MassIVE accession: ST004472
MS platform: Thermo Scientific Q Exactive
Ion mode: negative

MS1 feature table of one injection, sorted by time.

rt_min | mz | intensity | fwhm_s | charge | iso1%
16.20 | 162.913 | 1.8e4 | 20 | - | -
16.21 | 278.932 | 2.9e4 | 107 | - | -
16.22 | 158.992 | 2.0e4 | 21 | - | -
16.22 | 130.060 | 1.9e4 | 4 | - | -
16.23 | 587.978 | 2.6e4 | 33 | - | -
16.24 | 248.988 | 1.9e4 | 114 | - | -
16.24 | 263.475 | 1.8e4 | 27 | - | -
16.24 | 237.992 | 1.7e4 | 51 | - | -
16.24 | 425.080 | 1.6e4 | 43 | - | -
16.24 | 96.939 | 4.4e4 | 8 | - | -
16.24 | 234.958 | 4.0e4 | 32 | - | -
16.24 | 132.982 | 1.6e4 | 35 | - | -
16.25 | 201.071 | 3.5e4 | 48 | - | -
16.26 | 527.969 | 2.0e4 | 35 | - | -
16.26 | 78.981 | 1.7e4 | 13 | - | -
16.26 | 424.969 | 1.7e4 | 17 | - | -
16.26 | 161.913 | 1.2e5 | 68 | - | -
16.26 | 77.015 | 2.3e4 | 5 | - | -
16.26 | 325.165 | 2.2e4 | 53 | - | -
16.28 | 140.963 | 6.9e4 | 2 | - | -
16.28 | 74.988 | 2.6e4 | 50 | - | -
16.28 | 200.934 | 2.4e4 | 48 | - | -
16.28 | 342.966 | 3.0e4 | 37 | - | -
16.28 | 482.960 | 2.6e4 | 36 | - | -
16.28 | 204.026 | 2.5e4 | 60 | - | -
16.29 | 126.951 | 2.1e4 | 8 | - | -
16.30 | 356.171 | 1.3e5 | 48 | - | -
16.31 | 140.964 | 6.3e4 | 3 | - | -
16.31 | 124.004 | 1.7e4 | 142 | - | -
16.33 | 134.017 | 3.6e4 | 72 | - | -
16.33 | 119.059 | 2.3e4 | 6 | - | -
16.33 | 78.981 | 2.1e4 | 4 | - | -
16.33 | 320.984 | 1.6e4 | 37 | - | -
16.33 | 260.975 | 9.1e4 | 159 | - | -
16.33 | 200.954 | 2.5e4 | 121 | - | -
16.33 | 506.991 | 2.2e4 | 42 | - | -
16.33 | 132.030 | 1.8e4 | 37 | - | -
16.35 | 260.963 | 5.6e4 | 59 | - | -
16.35 | 259.924 | 1.9e4 | 95 | - | -
16.37 | 90.028 | 1.6e4 | 74 | - | -
16.38 | 155.062 | 2.9e4 | 4 | - | -
16.39 | 236.987 | 2.4e4 | 14 | - | -
16.39 | 130.051 | 1.9e4 | 97 | - | -
16.41 | 77.015 | 2.4e4 | 10 | - | -
16.42 | 141.069 | 5.4e4 | 5 | - | -
16.43 | 130.060 | 2.0e4 | 20 | - | -
16.44 | 181.947 | 9.0e4 | 170 | - | -
16.44 | 195.051 | 5.3e4 | 67 | - | -
16.44 | 95.010 | 2.6e4 | 11 | - | -
16.44 | 121.071 | 2.5e4 | 9 | - | -
16.45 | 119.058 | 2.3e4 | 11 | - | -
16.45 | 307.079 | 2.1e4 | 23 | - | -
16.45 | 320.913 | 1.9e4 | 42 | - | -
16.45 | 521.982 | 2.4e4 | 37 | - | -
16.46 | 77.015 | 2.2e4 | 3 | - | -
16.47 | 141.071 | 6.4e4 | 6 | - | -
16.47 | 237.952 | 3.9e4 | 7 | - | -
16.47 | 97.000 | 8.3e4 | 6 | - | -
16.47 | 155.063 | 3.4e4 | 12 | - | -
16.47 | 75.029 | 2.5e4 | 10 | - | -
16.47 | 78.937 | 2.4e4 | 3 | - | -
16.47 | 298.919 | 2.0e4 | 41 | - | -
16.47 | 119.059 | 2.0e4 | 6 | - | -
16.47 | 94.951 | 1.8e4 | 3 | - | -
16.47 | 158.082 | 1.6e4 | 49 | - | -
16.48 | 154.941 | 2.7e4 | 3 | - | -
16.49 | 260.892 | 1.6e4 | 50 | - | -
16.52 | 130.060 | 1.7e4 | 4 | - | -
16.53 | 88.988 | 6.1e4 | 114 | - | -
16.53 | 516.812 | 1.8e4 | 5 | - | -
16.53 | 126.950 | 1.6e4 | 10 | - | -
16.54 | 238.981 | 8.1e4 | 107 | - | -
16.54 | 141.071 | 5.8e4 | 3 | - | -
16.55 | 96.939 | 9.7e4 | 7 | - | -
16.55 | 140.963 | 6.1e4 | 14 | - | -
16.55 | 380.921 | 1.6e4 | 19 | - | -
16.56 | 116.934 | 3.3e4 | 4 | - | -
16.57 | 434.864 | 3.0e4 | 26 | - | -
16.57 | 238.910 | 2.4e4 | 63 | - | -
16.58 | 78.936 | 3.5e4 | 37 | - | -
16.60 | 191.106 | 1.2e5 | 4 | - | -
16.60 | 237.952 | 6.7e4 | 10 | 1 | 18
16.60 | 412.882 | 4.3e4 | 31 | - | -
16.61 | 98.974 | 6.0e4 | 99 | - | -
16.61 | 292.923 | 5.9e4 | 30 | - | -
16.61 | 116.043 | 2.9e4 | 157 | - | -
16.61 | 301.906 | 2.3e4 | 54 | - | -
16.61 | 356.861 | 5.2e4 | 94 | - | -
16.61 | 276.936 | 4.6e4 | 42 | - | -
16.61 | 266.089 | 1.7e4 | 25 | - | -
16.62 | 336.887 | 7.9e4 | 53 | - | -
16.62 | 201.114 | 2.0e4 | 55 | - | -
16.62 | 314.893 | 1.6e4 | 13 | - | -
16.63 | 96.939 | 9.9e4 | 4 | - | -
16.63 | 154.939 | 3.9e4 | 21 | - | -
16.63 | 120.987 | 2.8e4 | 54 | - | -
16.64 | 173.009 | 1.0e5 | 91 | - | -
16.64 | 237.942 | 1.7e4 | 34 | - | -
16.64 | 151.051 | 1.6e4 | 8 | - | -
16.65 | 298.931 | 6.1e4 | 106 | - | -
